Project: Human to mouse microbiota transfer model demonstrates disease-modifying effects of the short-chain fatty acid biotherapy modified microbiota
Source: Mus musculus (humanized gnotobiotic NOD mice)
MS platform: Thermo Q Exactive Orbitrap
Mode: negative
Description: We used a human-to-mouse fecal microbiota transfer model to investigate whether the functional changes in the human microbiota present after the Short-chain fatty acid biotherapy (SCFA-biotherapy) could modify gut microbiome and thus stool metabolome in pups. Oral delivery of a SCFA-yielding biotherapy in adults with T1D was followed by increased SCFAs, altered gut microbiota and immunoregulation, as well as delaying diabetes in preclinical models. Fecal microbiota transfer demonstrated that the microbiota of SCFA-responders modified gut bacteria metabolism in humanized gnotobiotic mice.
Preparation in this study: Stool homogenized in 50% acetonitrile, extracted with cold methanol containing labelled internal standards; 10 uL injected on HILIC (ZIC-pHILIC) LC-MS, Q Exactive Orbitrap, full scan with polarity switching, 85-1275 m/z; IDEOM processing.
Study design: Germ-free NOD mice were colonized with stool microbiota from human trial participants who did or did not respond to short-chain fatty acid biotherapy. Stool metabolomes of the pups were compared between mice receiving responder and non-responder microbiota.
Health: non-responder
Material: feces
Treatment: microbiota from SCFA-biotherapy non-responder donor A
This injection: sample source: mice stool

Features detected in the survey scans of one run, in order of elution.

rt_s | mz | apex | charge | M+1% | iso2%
628 | 251.023 | 4.2e5 | - | - | -
628 | 225.124 | 3.5e5 | - | - | -
628 | 224.989 | 3.5e5 | - | - | -
628 | 216.059 | 2.8e5 | - | - | -
629 | 134.049 | 9.2e5 | - | - | -
629 | 327.131 | 5.0e5 | - | - | -
629 | 476.085 | 4.7e5 | - | - | -
629 | 215.075 | 3.6e5 | - | - | -
629 | 94.030 | 3.5e5 | - | - | -
630 | 180.044 | 5.3e5 | - | - | -
630 | 199.097 | 4.6e5 | - | - | -
630 | 108.050 | 4.6e5 | - | - | -
630 | 514.323 | 4.2e5 | - | - | -
630 | 320.125 | 3.5e5 | - | - | -
630 | 337.140 | 2.9e5 | - | - | -
630 | 322.113 | 2.8e5 | - | - | -
630 | 309.059 | 2.7e5 | - | - | -
631 | 396.188 | 1.5e6 | - | - | -
631 | 201.051 | 7.0e5 | - | - | -
631 | 87.009 | 6.7e5 | - | - | -
631 | 141.056 | 5.4e5 | - | - | -
631 | 191.020 | 5.1e5 | - | - | -
631 | 258.145 | 4.2e5 | - | - | -
631 | 338.088 | 2.6e5 | - | - | -
632 | 313.152 | 1.9e6 | - | - | -
632 | 478.112 | 9.7e5 | - | - | -
632 | 181.572 | 8.6e5 | - | - | -
632 | 152.035 | 7.2e5 | - | - | -
632 | 263.023 | 5.8e5 | - | - | -
632 | 368.146 | 5.3e5 | - | - | -
632 | 287.102 | 4.5e5 | - | - | -
632 | 249.087 | 4.1e5 | - | - | -
632 | 328.152 | 2.9e5 | - | - | -
632 | 549.111 | 2.8e5 | - | - | -
632 | 242.113 | 9.5e5 | - | - | -
632 | 513.314 | 6.1e5 | - | - | -
632 | 362.116 | 5.7e5 | - | - | -
633 | 114.019 | 1.4e6 | - | - | -
633 | 127.040 | 1.0e6 | - | - | -
633 | 366.104 | 3.8e5 | - | - | -
